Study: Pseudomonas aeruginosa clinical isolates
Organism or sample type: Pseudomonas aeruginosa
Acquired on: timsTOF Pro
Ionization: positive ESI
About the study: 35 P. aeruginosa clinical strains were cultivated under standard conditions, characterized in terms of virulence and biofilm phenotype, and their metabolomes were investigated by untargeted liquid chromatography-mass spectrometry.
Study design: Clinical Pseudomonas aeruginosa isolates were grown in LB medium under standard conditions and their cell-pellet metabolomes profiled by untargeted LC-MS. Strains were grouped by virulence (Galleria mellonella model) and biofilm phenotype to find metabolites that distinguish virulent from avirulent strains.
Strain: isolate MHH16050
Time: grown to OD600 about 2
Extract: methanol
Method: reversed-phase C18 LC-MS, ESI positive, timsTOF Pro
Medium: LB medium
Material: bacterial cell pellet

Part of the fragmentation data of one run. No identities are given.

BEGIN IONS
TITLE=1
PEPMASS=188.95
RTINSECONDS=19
71.71 2
77.64 3
86.62 2
89.53 3
90.52 2
91.53 4
93.51 2
102.43 4
103.43 5
116.32 5
118.32 12
119.32 2
126.24 2
128.23 2
129.22 4
130.11 1
131.22 2
132.12 1
142.15 7
143.15 5
143.16 2
144.16 1
144.16 1
145.13 2
164.90 1
164.92 2
168.01 1
169.01 7
169.06 2
169.89 2
170.01 2
171.02 32
171.81 1
172.01 6
188.95 100
188.97 2
END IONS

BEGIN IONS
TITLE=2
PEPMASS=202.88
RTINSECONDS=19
56.80 7
77.64 5
78.64 7
82.59 4
90.53 6
102.47 5
105.41 7
119.29 3
121.19 3
121.70 3
128.23 5
130.23 12
134.11 3
141.15 4
155.07 16
156.07 3
158.05 8
167.00 3
184.83 4
184.93 100
185.93 13
202.88 21
END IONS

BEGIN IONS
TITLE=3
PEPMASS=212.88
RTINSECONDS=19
56.72 6
70.73 10
73.72 5
85.49 4
89.45 10
121.19 11
125.28 8
128.22 7
141.05 4
146.02 11
153.09 9
155.00 6
168.91 6
169.01 42
169.99 4
170.01 24
197.56 4
197.90 43
198.89 6
212.88 100
END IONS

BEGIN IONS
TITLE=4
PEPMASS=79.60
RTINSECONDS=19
47.85 6
49.81 3
61.75 11
62.75 12
63.71 4
64.71 100
79.57 5
79.60 58
END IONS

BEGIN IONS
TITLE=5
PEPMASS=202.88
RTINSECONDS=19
52.84 7
65.74 6
77.64 5
82.59 9
85.49 17
92.49 6
98.39 3
103.43 7
104.42 4
115.34 5
117.31 6
121.19 4
130.23 5
131.23 5
133.20 6
145.12 5
147.11 7
155.07 4
156.06 4
157.07 5
162.94 5
162.97 5
166.90 4
174.96 5
182.93 4
184.93 100
185.93 12
187.97 4
202.88 36
END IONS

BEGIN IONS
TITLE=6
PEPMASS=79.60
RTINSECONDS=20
47.85 5
49.81 6
61.75 16
62.75 5
63.71 5
64.71 100
79.60 57
END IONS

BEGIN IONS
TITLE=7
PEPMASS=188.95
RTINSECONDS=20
65.74 8
85.49 6
86.53 4
89.54 4
91.53 13
103.43 5
105.42 3
106.42 7
115.33 3
116.32 17
117.34 4
118.32 16
130.18 5
130.24 6
130.25 5
131.23 4
132.05 3
143.16 11
144.15 3
155.07 7
168.01 5
169.01 14
170.01 7
171.02 34
188.95 100
END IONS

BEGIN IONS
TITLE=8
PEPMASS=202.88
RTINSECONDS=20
61.70 4
65.75 9
66.73 4
77.65 5
82.59 8
85.49 4
91.52 4
105.40 4
113.32 5
120.29 8
121.19 7
129.22 10
129.24 5
130.20 5
130.23 8
139.07 3
140.15 3
155.07 3
157.18 5
158.05 3
167.86 3
174.95 4
183.93 3
184.93 100
185.94 9
188.77 4
202.88 29
END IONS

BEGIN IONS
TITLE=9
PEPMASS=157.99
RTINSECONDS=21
56.72 19
61.71 13
61.73 18
64.71 56
65.68 18
73.57 22
73.62 100
77.64 22
79.57 32
79.58 47
89.49 36
99.88 11
101.34 27
103.43 19
106.42 17
117.25 13
130.23 24
140.05 5
148.99 10
END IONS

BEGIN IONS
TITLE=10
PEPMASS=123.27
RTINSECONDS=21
53.85 19
77.64 37
78.63 23
79.06 4
79.63 9
79.64 9
80.62 35
81.06 11
100.35 8
105.41 5
105.43 11
106.38 13
123.27 100
123.31 8
END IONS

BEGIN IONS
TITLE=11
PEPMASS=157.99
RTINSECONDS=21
50.85 13
61.72 12
61.73 58
63.72 28
63.75 11
64.71 14
67.73 11
72.58 20
73.62 100
79.60 37
89.49 53
91.53 14
97.42 9
97.44 10
104.96 5
118.20 11
130.23 21
148.99 6
155.07 10
155.09 5
END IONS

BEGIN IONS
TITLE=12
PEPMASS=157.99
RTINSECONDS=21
56.72 29
61.72 13
61.73 20
61.75 13
63.71 13
64.71 42
68.62 18
69.62 13
73.62 100
79.57 39
79.61 42
89.49 24
91.43 17
91.53 28
125.21 14
129.14 7
130.23 28
139.06 19
140.05 7
143.15 8
END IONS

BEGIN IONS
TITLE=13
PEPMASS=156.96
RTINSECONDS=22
47.85 6
73.62 67
79.60 27
85.61 3
86.62 4
89.49 8
101.39 6
107.31 4
107.34 23
116.26 6
117.24 100
121.17 3
121.19 5
130.23 6
138.20 6
139.06 6
144.53 7
156.96 3
END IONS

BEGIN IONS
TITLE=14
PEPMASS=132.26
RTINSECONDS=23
69.74 12
81.62 10
86.62 100
88.52 5
91.38 4
91.47 6
104.38 9
118.43 9
132.26 9
END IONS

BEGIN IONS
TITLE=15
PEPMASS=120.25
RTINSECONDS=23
51.85 6
53.85 14
55.85 4
56.83 6
61.72 54
65.74 10
77.61 4
77.64 7
78.63 5
79.57 100
79.63 4
80.62 6
89.48 7
89.49 6
97.42 11
105.40 6
END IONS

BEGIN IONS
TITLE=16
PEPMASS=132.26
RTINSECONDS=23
69.61 7
69.74 8
70.73 8
81.56 16
86.62 100
87.61 14
88.52 6
91.46 5
91.47 17
92.48 8
119.23 17
END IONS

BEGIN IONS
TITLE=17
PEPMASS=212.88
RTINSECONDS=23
85.49 11
85.57 12
93.52 21
94.51 12
98.38 8
101.44 10
103.34 13
105.32 13
115.33 11
116.19 6
117.20 12
135.21 13
143.15 7
144.16 29
150.99 23
157.08 12
169.01 46
170.01 68
177.95 5
179.81 9
194.78 17
197.88 6
197.90 27
212.65 9
212.88 100
END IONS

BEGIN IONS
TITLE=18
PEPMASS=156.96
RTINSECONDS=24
61.73 26
63.73 7
64.71 10
69.66 11
73.62 100
79.57 18
79.58 13
79.60 33
84.62 6
89.49 24
97.44 9
101.39 9
107.34 54
117.24 100
118.25 8
126.18 9
139.06 26
148.99 9
END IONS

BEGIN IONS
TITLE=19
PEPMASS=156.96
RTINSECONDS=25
56.72 3
63.73 4
64.71 5
69.66 4
73.62 39
78.62 3
79.57 4
79.60 22
89.48 3
89.49 3
91.48 3
98.38 10
107.34 20
117.24 100
121.19 3
127.15 2
130.23 5
135.12 3
139.06 8
139.07 5
156.96 3
END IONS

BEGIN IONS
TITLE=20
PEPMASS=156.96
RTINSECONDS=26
61.73 14
63.73 18
64.71 9
69.65 5
73.62 17
79.58 6
79.60 10
101.35 5
105.40 5
107.31 4
107.34 35
115.27 4
116.24 6
117.20 4
117.24 100
130.23 4
135.13 3
139.06 15
156.96 12
END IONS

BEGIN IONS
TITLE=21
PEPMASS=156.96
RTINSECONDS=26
57.74 4
61.73 4
63.73 12
64.71 14
69.74 3
73.62 46
75.55 4
79.58 7
79.60 22
81.64 3
84.55 3
89.48 9
107.31 3
107.34 27
117.24 100
130.23 11
139.06 7
140.05 3
156.96 7
END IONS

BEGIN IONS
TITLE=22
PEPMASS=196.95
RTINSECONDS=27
70.73 30
72.73 9
79.57 18
86.62 8
89.47 10
95.49 5
98.48 39
99.36 4
100.48 7
107.43 7
117.24 7
119.13 4
121.19 13
124.32 16
133.25 5
137.19 9
139.06 22
139.07 5
141.23 12
154.09 10
155.08 5
156.96 100
169.07 20
174.88 20
176.94 7
179.87 4
183.78 6
196.89 8
196.95 58
END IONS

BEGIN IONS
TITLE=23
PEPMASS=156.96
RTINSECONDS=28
61.73 24
63.72 4
73.62 42
79.57 8
79.58 4
79.60 27
89.48 4
99.38 4
101.39 4
106.33 3
107.31 5
107.34 24
112.27 4
117.24 100
121.19 4
126.17 4
139.06 12
139.07 2
145.05 3
148.99 3
156.96 3
157.20 2
END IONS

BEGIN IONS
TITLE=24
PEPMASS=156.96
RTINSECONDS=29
61.73 8
61.75 5
63.73 10
73.62 74
74.07 2
79.57 7
79.58 8
79.60 42
89.45 4
89.48 7
99.39 6
103.33 4
107.31 8
107.34 23
112.27 5
117.24 100
130.23 4
134.09 4
139.06 14
139.07 5
140.05 4
140.06 3
148.07 4
156.96 9
END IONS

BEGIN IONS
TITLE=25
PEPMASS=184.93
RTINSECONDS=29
55.85 46
56.72 91
57.72 82
61.75 90
63.73 49
63.75 86
68.73 72
75.64 50
90.52 100
92.52 60
98.39 60
105.32 45
118.32 43
120.28 51
121.19 67
128.15 37
132.23 46
139.07 19
142.15 57
143.14 29
144.12 66
144.15 41
144.16 33
152.09 24
158.05 33
165.98 27
168.01 45
169.99 26
182.96 52
184.93 36
END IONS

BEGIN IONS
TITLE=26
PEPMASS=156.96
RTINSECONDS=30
63.73 5
63.73 3
64.71 5
70.69 4
73.62 56
77.64 3
79.60 32
80.59 3
81.63 4
89.48 4
99.47 4
103.43 3
107.34 41
116.24 4
117.24 100
130.23 8
135.09 3
135.13 3
139.06 6
143.16 3
148.99 3
149.00 4
156.96 9
157.01 5
END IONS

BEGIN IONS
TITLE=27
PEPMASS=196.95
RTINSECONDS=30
56.72 8
58.83 16
61.75 10
63.73 7
70.73 58
72.73 45
79.57 31
98.48 8
100.48 8
109.42 13
121.17 12
121.19 11
128.26 8
130.21 10
139.06 52
139.18 16
141.23 12
142.23 10
154.09 8
156.96 100
169.07 11
174.88 44
174.89 8
196.89 8
196.95 35
END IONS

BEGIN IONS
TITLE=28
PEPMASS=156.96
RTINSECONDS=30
47.85 12
61.73 30
63.72 12
63.73 21
64.71 16
73.62 83
73.63 21
79.57 22
79.58 30
79.61 27
87.51 11
90.46 11
107.34 21
117.24 100
121.19 11
130.23 11
139.06 12
139.07 9
149.00 8
156.96 7
END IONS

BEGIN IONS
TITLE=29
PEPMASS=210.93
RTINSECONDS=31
70.73 100
83.63 3
85.49 9
86.62 41
89.45 16
97.42 9
98.48 14
113.26 7
114.38 23
116.24 8
121.19 10
125.28 8
132.25 7
135.07 3
138.24 8
154.09 19
156.15 8
163.92 7
164.92 5
169.01 8
175.87 4
177.01 4
183.02 5
194.78 5
196.79 4
197.90 8
210.93 58
END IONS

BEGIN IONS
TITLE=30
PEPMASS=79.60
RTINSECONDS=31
47.85 8
49.81 6
61.72 2
61.75 16
62.75 6
63.71 4
64.71 100
79.57 6
79.60 63
END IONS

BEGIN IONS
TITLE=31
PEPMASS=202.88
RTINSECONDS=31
68.18 2
82.59 20
85.49 5
92.52 5
105.35 5
105.41 14
115.34 9
116.32 3
117.24 4
117.31 5
128.23 2
130.20 3
130.23 4
133.22 4
139.07 11
140.15 4
142.16 5
143.04 3
155.06 5
156.07 4
157.07 7
159.05 3
166.90 2
183.93 8
184.87 2
184.93 100
185.93 7
202.88 28
END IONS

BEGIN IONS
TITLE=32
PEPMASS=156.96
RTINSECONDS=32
55.84 10
61.73 29
63.73 9
64.71 25
73.62 69
79.57 6
79.60 11
89.48 10
89.49 6
97.49 5
107.34 13
113.77 9
117.24 100
119.02 4
121.18 6
121.19 7
130.23 6
139.06 13
144.06 9
156.96 6
END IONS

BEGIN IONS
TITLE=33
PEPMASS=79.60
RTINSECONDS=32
47.85 5
49.81 3
61.72 2
61.73 2
61.75 10
62.75 6
63.71 7
64.71 100
79.57 4
79.60 49
END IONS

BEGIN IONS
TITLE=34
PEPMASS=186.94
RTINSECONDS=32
56.72 6
61.68 5
61.76 7
68.73 14
72.57 8
75.65 5
77.64 11
79.64 8
81.64 5
90.52 7
90.53 5
91.53 5
104.39 6
115.34 6
116.32 12
119.19 11
129.11 4
142.15 5
144.16 5
159.05 3
162.87 6
186.94 100
END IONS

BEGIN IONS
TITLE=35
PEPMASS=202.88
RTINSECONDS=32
61.73 7
66.73 5
77.64 3
82.58 5
84.47 3
86.52 4
90.53 4
97.36 4
103.43 5
105.41 5
106.09 2
111.29 6
123.19 5
129.22 4
130.23 9
139.07 5
140.15 13
142.14 3
146.10 3
148.99 4
155.07 10
156.07 2
157.07 5
162.94 3
166.90 3
183.93 2
184.93 100
185.94 13
202.88 21
END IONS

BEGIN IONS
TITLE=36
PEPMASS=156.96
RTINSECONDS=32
57.84 6
61.71 8
61.73 22
63.73 9
73.62 71
79.57 10
79.60 25
89.48 11
89.49 11
103.34 8
107.34 26
115.21 7
117.24 100
121.17 6
121.20 9
130.13 12
130.23 6
140.05 3
156.96 4
156.97 3
END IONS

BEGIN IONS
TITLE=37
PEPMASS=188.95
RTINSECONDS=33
63.73 11
89.53 10
90.53 8
91.53 20
98.46 8
103.39 10
103.43 7
104.42 10
116.32 24
117.32 25
118.32 23
120.32 6
123.17 8
130.23 4
132.23 12
141.15 9
142.15 8
143.15 4
144.15 16
148.05 4
155.07 6
156.06 5
157.07 8
158.07 8
170.01 8
171.01 47
172.01 16
188.95 100
END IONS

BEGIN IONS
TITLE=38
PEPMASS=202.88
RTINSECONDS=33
54.83 3
67.70 4
67.73 5
77.64 3
85.49 3
89.49 3
90.52 2
104.42 5
105.41 3
107.37 5
116.32 3
121.19 9
128.23 4
130.23 3
137.07 5
153.05 5
155.07 14
156.07 4
157.07 12
162.90 5
166.90 4
172.01 3
183.93 4
184.38 3
184.93 100
187.68 2
202.89 38
END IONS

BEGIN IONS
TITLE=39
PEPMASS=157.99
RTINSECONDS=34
56.72 9
61.73 23
63.73 29
64.71 9
73.57 10
73.62 75
79.57 14
79.58 7
79.60 27
89.48 10
89.49 22
96.42 11
103.93 3
107.31 6
107.34 24
117.24 100
129.12 4
130.23 9
135.12 9
139.06 10
END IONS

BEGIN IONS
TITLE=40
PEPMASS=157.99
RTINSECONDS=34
56.72 23
58.79 10
61.73 61
63.73 17
64.71 42
73.57 23
73.62 100
79.57 51
79.58 25
79.61 45
88.45 8
89.48 25
89.49 10
110.39 9
117.25 15
130.23 26
137.10 3
140.05 4
142.15 3
143.15 13
155.98 7
END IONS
